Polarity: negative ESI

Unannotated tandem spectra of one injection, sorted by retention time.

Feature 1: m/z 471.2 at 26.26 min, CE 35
(161.0 | 17); (220.9 | 100); (364.7 | 5); (401.9 | 5); (411.9 | 4); (413.0 | 4); (423.6 | 8); (425.0 | 13); (426.3 | 12); (427.1 | 20)

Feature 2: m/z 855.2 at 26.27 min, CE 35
(381.0 | 4); (565.2 | 4); (617.6 | 5); (677.0 | 5); (698.1 | 5); (717.9 | 8); (718.7 | 14); (720.0 | 6); (741.2 | 58); (742.0 | 10); (762.8 | 12); (771.7 | 6); (772.8 | 5); (774.9 | 5); (785.0 | 14); (787.4 | 17); (790.8 | 7); (807.0 | 100); (808.0 | 54); (809.0 | 22); (809.8 | 13); (819.4 | 17); (825.8 | 5); (838.5 | 4)

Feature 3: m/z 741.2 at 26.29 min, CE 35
(255.0 | 11); (270.9 | 21); (273.0 | 4); (299.9 | 100); (301.0 | 67); (302.0 | 6); (325.0 | 7); (343.0 | 21); (475.0 | 25); (476.1 | 4); (547.1 | 7); (573.1 | 6); (591.1 | 47); (592.2 | 12); (609.0 | 81); (610.0 | 24); (723.1 | 12)

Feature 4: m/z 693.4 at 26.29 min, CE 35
(529.3 | 100); (530.3 | 33); (571.3 | 21); (572.3 | 7)

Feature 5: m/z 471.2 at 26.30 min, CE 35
(160.9 | 15); (220.8 | 100); (247.9 | 5); (250.0 | 9); (275.9 | 5); (292.5 | 7); (306.1 | 8); (337.1 | 4); (367.0 | 5); (368.3 | 7); (380.1 | 9); (402.3 | 11); (403.0 | 14); (403.9 | 11); (412.0 | 7); (412.9 | 4); (423.6 | 5); (424.2 | 6); (424.9 | 52); (425.8 | 8); (427.0 | 40); (429.2 | 6); (443.1 | 4)

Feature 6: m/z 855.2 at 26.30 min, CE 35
(251.2 | 10); (345.4 | 7); (497.7 | 8); (512.8 | 11); (551.3 | 6); (609.3 | 6); (649.7 | 6); (697.0 | 7); (702.1 | 8); (719.3 | 10); (720.1 | 6); (732.2 | 11); (733.6 | 12); (741.2 | 43); (743.2 | 9); (747.3 | 7); (752.0 | 14); (762.9 | 8); (763.6 | 11); (767.1 | 10); (773.0 | 7); (784.6 | 18); (785.6 | 10); (786.5 | 7); (787.2 | 27); (795.0 | 10); (806.8 | 100); (807.6 | 48); (808.5 | 64); (809.3 | 31); (810.6 | 22); (812.1 | 15); (817.1 | 13); (820.2 | 7); (834.9 | 7); (838.1 | 9)

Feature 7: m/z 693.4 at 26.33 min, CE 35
(407.3 | 4); (529.3 | 100); (530.2 | 30); (571.3 | 23); (572.3 | 8)

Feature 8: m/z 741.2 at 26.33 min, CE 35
(255.0 | 10); (271.0 | 18); (273.0 | 6); (299.1 | 10); (300.0 | 100); (301.0 | 65); (302.0 | 8); (325.0 | 4); (343.0 | 23); (475.1 | 14); (476.0 | 7); (547.2 | 4); (573.1 | 5); (591.1 | 37); (592.0 | 13); (609.0 | 83); (610.1 | 26); (723.2 | 8)

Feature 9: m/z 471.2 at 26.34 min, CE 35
(160.8 | 16); (220.7 | 100); (221.3 | 10); (267.7 | 8); (277.9 | 6); (282.8 | 5); (294.9 | 6); (306.2 | 21); (307.0 | 8); (309.0 | 4); (316.7 | 5); (326.0 | 4); (330.8 | 5); (349.9 | 10); (359.2 | 4); (364.8 | 16); (380.1 | 15); (385.9 | 4); (387.0 | 8); (401.5 | 6); (402.7 | 29); (403.7 | 8); (406.1 | 7); (407.0 | 10); (410.9 | 6); (412.5 | 21); (424.7 | 79); (425.8 | 21); (427.0 | 75); (430.3 | 5); (449.2 | 4); (453.0 | 13)

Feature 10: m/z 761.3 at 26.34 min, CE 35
(357.0 | 24); (452.3 | 10); (477.0 | 7); (537.3 | 16); (573.4 | 8); (594.7 | 18); (595.3 | 100); (596.2 | 39); (617.1 | 20); (618.0 | 31); (619.2 | 9); (620.0 | 6); (621.0 | 7); (624.7 | 7); (639.1 | 11); (649.4 | 18); (654.4 | 22); (671.0 | 11); (675.3 | 10); (676.5 | 7); (679.4 | 7); (693.2 | 24); (698.2 | 20); (702.0 | 6); (706.6 | 11); (708.1 | 7); (714.0 | 48); (715.1 | 96); (716.3 | 15); (718.1 | 12); (723.2 | 8); (725.3 | 13); (741.2 | 20); (742.1 | 20); (742.9 | 14); (744.2 | 11)

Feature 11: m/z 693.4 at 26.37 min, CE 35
(407.2 | 6); (529.3 | 100); (530.2 | 29); (531.4 | 4); (571.2 | 22); (572.2 | 9); (583.2 | 4)

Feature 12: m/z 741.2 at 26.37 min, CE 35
(255.1 | 9); (271.1 | 15); (272.0 | 4); (273.0 | 5); (299.0 | 8); (299.9 | 100); (301.0 | 61); (302.1 | 9); (343.0 | 15); (373.0 | 6); (475.1 | 22); (573.0 | 5); (591.1 | 46); (592.1 | 11); (595.2 | 5); (609.1 | 91); (610.1 | 21); (723.2 | 13)
